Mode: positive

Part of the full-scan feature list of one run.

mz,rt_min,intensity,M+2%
194.151,0.04,6.7e3,-
232.927,0.06,7.4e3,-
255.006,0.08,4.3e3,-
220.166,0.09,5.7e3,-
274.965,0.10,4.4e3,-
177.948,0.10,8.1e3,-
220.023,0.10,6.7e3,-
272.929,0.10,5.7e3,-
290.944,0.11,9.4e3,-
215.092,0.11,8.2e3,-
126.987,0.11,4.4e3,-
202.015,0.14,4.4e3,-
167.547,0.14,4.1e3,-
289.926,0.15,5.1e3,-
255.006,0.17,4.3e3,-
274.961,0.18,4.2e3,-
231.907,0.19,6.3e3,-
215.089,0.19,7.9e3,-
129.977,0.19,4.1e3,-
218.971,0.20,4.9e3,-
279.092,0.22,7.9e3,-
232.927,0.24,6.6e3,-
272.933,0.24,5.9e3,-
126.988,0.24,5.2e3,-
279.910,0.25,4.3e3,-
273.955,0.26,1.5e4,-
220.023,0.26,6.6e3,-
231.904,0.27,5.9e3,-
202.010,0.27,4.4e3,-
295.117,0.27,1.0e4,-
297.113,0.27,6.8e3,-
265.143,0.27,6.2e3,-
177.947,0.28,7.9e3,-
305.147,0.28,6.2e3,36
129.135,0.29,2.6e4,-
112.109,0.29,1.8e4,-
146.163,0.29,1.5e4,-
215.221,0.30,1.9e4,-
273.951,0.30,1.6e4,-
274.965,0.30,6.7e3,-
230.889,0.30,4.4e3,-
187.054,0.30,2.6e4,-
206.618,0.30,2.1e4,-
186.034,0.30,5.4e3,-
111.007,0.31,3.0e4,-
260.007,0.31,2.9e4,-
171.099,0.31,2.8e4,-
151.033,0.31,2.7e4,14
257.975,0.31,2.6e4,-
82.012,0.31,2.5e4,-
239.966,0.31,2.2e4,-
198.938,0.31,2.0e4,-
169.043,0.31,1.7e4,-
301.034,0.31,1.3e4,-
146.026,0.31,1.3e4,-
178.117,0.31,8.7e3,-
323.090,0.31,8.7e3,-
126.995,0.31,8.6e3,-
262.007,0.31,8.3e3,-
244.162,0.31,7.9e3,-
341.191,0.31,7.7e3,-
168.022,0.31,7.1e3,-
258.982,0.31,6.8e3,-
300.073,0.31,6.7e3,-
168.562,0.31,6.6e3,-
182.090,0.31,5.8e3,-
195.084,0.31,5.3e3,-
210.593,0.31,5.3e3,-
159.558,0.31,5.1e3,-
83.012,0.31,4.1e3,-
204.132,0.31,2.3e4,-
109.073,0.31,9.9e3,-
126.099,0.31,8.9e3,-
398.215,0.31,8.0e3,-
372.258,0.31,5.0e3,-
73.529,0.31,5.0e3,-
262.136,0.31,4.3e3,-
84.078,0.32,2.2e4,-
185.113,0.32,6.4e3,-
424.894,0.32,1.9e4,-
404.992,0.32,1.9e4,-
272.943,0.32,1.6e4,-
169.093,0.32,1.5e4,-
220.932,0.32,1.1e4,-
540.969,0.32,8.7e3,-
408.918,0.32,7.4e3,-
356.906,0.32,7.0e3,-
420.968,0.32,5.8e3,-
236.904,0.32,5.8e3,-
562.961,0.33,2.4e4,-
320.868,0.33,2.1e4,-
440.869,0.33,1.7e4,-
479.004,0.33,1.7e4,-
494.975,0.33,1.1e4,-
614.977,0.33,1.1e4,-
644.836,0.33,9.6e3,-
508.860,0.33,9.2e3,-
630.950,0.33,8.9e3,-
456.844,0.33,8.8e3,-
712.820,0.33,8.1e3,-
628.857,0.33,7.9e3,-
524.831,0.33,7.3e3,-
336.840,0.33,7.2e3,-
560.874,0.33,7.0e3,-
660.809,0.33,6.7e3,-
766.925,0.33,6.2e3,-
372.880,0.33,5.9e3,-
189.157,0.33,5.8e3,-
834.912,0.33,5.6e3,-
209.047,0.33,5.2e3,-
188.173,0.33,4.9e3,-
796.780,0.33,4.8e3,-
786.826,0.33,2.9e4,-
326.886,0.33,2.7e4,-
200.039,0.33,2.6e4,-
206.883,0.33,2.5e4,-
566.889,0.33,2.4e4,-
498.900,0.33,2.4e4,-
854.817,0.33,2.0e4,-
938.776,0.33,1.8e4,-
634.877,0.33,1.7e4,-
480.835,0.33,1.7e4,-
702.865,0.33,1.6e4,-
834.749,0.33,1.6e4,-
766.760,0.33,1.5e4,-
342.858,0.33,1.5e4,-
244.923,0.33,1.4e4,-
276.868,0.33,1.3e4,-
124.921,0.33,1.3e4,-
562.798,0.33,1.3e4,-
698.771,0.33,1.3e4,-
90.974,0.33,1.2e4,-
355.056,0.33,1.0e4,-
351.987,0.33,9.1e3,-
616.810,0.33,8.1e3,-
548.820,0.33,7.8e3,-
668.828,0.33,7.1e3,-
380.896,0.33,6.9e3,-
838.838,0.33,6.7e3,-
479.846,0.33,5.8e3,-
294.938,0.33,5.1e3,-
571.925,0.33,4.7e3,-
559.019,0.33,4.5e3,-
216.011,0.34,2.9e4,-
371.030,0.34,1.8e4,-
387.004,0.34,1.1e4,-
207.969,0.34,2.2e4,-
197.098,0.34,1.1e4,-
213.073,0.34,8.0e3,-
179.088,0.34,7.4e3,-
196.873,0.34,7.0e3,-
164.927,0.35,1.5e4,-
201.931,0.35,1.4e4,-
185.957,0.35,1.3e4,-
176.118,0.35,2.9e4,-
156.074,0.35,2.9e4,-
110.069,0.35,2.3e4,-
169.056,0.35,1.8e4,-
151.045,0.35,1.3e4,-
353.049,0.35,1.2e4,-
152.029,0.35,1.1e4,-
332.986,0.35,1.0e4,-
180.901,0.35,9.4e3,-
304.999,0.35,9.4e3,-
514.336,0.35,7.4e3,-
399.144,0.35,7.0e3,-
333.175,0.35,6.1e3,-
290.142,0.35,5.7e3,-
452.943,0.35,5.5e3,-
468.920,0.35,4.9e3,-
331.194,0.35,4.3e3,-
155.039,0.35,4.2e3,-
283.017,0.36,2.8e4,-
84.042,0.36,2.0e4,-
274.989,0.36,1.2e4,-
137.068,0.36,1.1e4,-
291.129,0.36,1.0e4,-
192.021,0.36,9.8e3,-
289.943,0.36,8.0e3,-
290.961,0.36,7.1e3,-
417.243,0.36,6.6e3,-
320.973,0.36,6.4e3,-
298.988,0.36,5.3e3,-
533.078,0.36,4.4e3,-
421.987,0.36,4.2e3,-
381.078,0.36,2.2e4,-
489.117,0.36,2.1e4,-
241.029,0.36,1.9e4,-
126.019,0.36,1.5e4,-
511.097,0.36,1.4e4,-
265.020,0.36,1.2e4,-
257.003,0.36,9.5e3,-
235.018,0.36,7.5e3,-
102.052,0.36,6.6e3,-
159.074,0.36,6.4e3,-
268.978,0.36,5.0e3,-
253.004,0.37,2.7e4,-
114.063,0.37,1.3e4,-
257.000,0.37,9.8e3,-
97.026,0.37,5.9e3,-
